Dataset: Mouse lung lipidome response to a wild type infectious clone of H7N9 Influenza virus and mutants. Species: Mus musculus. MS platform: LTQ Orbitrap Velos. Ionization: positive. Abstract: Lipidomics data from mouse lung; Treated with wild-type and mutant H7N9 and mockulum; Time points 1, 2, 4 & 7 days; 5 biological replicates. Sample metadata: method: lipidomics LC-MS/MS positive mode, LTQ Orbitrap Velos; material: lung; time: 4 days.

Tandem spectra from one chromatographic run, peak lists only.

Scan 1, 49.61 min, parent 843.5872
strong (>30%): 583.6364 658.6785 783.7090 784.6104 807.6140 825.6187
medium (5-30%): 184.1227 573.5757 597.6599 599.7190 621.3140 644.6342 651.6501 653.5453 658.0273 671.6725 683.5885 723.5880 725.6958 741.6727 757.8323 759.2899 769.6252 780.7758 785.6731 798.5042 800.4575 826.7542

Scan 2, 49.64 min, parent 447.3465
strong (>30%): 141.1003 289.1070 307.1902
medium (5-30%): 99.0736 148.9843 431.1197
weak (<5%): 289.7178

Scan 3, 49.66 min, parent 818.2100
strong (>30%): 183.9916 800.7433
medium (5-30%): 221.9468 355.1090 357.0566 400.4814 418.4818 429.1439 632.9993 633.7122 717.6040 757.5978 758.5933 759.5670 772.7521 773.5972 799.7406 801.6700
weak (<5%): 281.0211 430.3239 519.3453 675.7878 676.7582 737.7996 785.7272

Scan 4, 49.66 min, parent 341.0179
strong (>30%): 324.9869 341.0178

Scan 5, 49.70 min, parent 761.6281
strong (>30%): 184.0733
medium (5-30%): 164.0078 185.0767 620.4746
weak (<5%): 541.2889 655.6162

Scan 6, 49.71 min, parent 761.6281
strong (>30%): 184.0151 576.5071 620.5505 702.5212 718.5165 743.5936
medium (5-30%): 185.1356 281.0907 283.0964 341.0888 432.2770 504.1812 505.1823 506.2107 523.3641 578.5549 589.8408 635.5994 638.5326 647.4509 701.5635 703.4829 719.5763 725.6943 726.7385 744.6997 752.3033 753.1495

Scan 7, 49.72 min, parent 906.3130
strong (>30%): 429.2180 627.5337 848.6215 887.8533 888.8212 889.6622
medium (5-30%): 341.1060 355.0005 383.3767 430.3607 442.4445 489.4434 600.3967 607.2446 639.7826 645.6759 646.4918 759.3345 783.4924 825.9998 829.3447 832.8235 845.5132 846.8381 852.3756 861.8751 862.6604 872.6433

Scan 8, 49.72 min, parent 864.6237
strong (>30%): 184.0733
medium (5-30%): 222.0138 237.9886 665.5101
weak (<5%): 852.2521

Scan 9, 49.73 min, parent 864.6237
strong (>30%): 665.6483 679.6514 763.6084 806.5610 846.7560
medium (5-30%): 184.0363 238.0492 341.1086 355.0560 371.1897 429.1785 445.2097 503.1852 623.4825 726.5630 764.6361 779.6823 783.7955 801.2964 802.0249 804.6703 805.5974 815.3593 828.8005 830.5946 832.5197 846.0302 847.8630

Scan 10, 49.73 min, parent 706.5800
strong (>30%): 184.0734
medium (5-30%): 185.0771 186.0778

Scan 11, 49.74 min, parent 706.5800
strong (>30%): 184.0504 185.0341 186.0152
medium (5-30%): 186.9929 688.6062

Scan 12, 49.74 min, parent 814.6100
strong (>30%): 629.5839 673.5553 756.6570
medium (5-30%): 544.3185 627.6630 628.5767 782.7627 796.7609
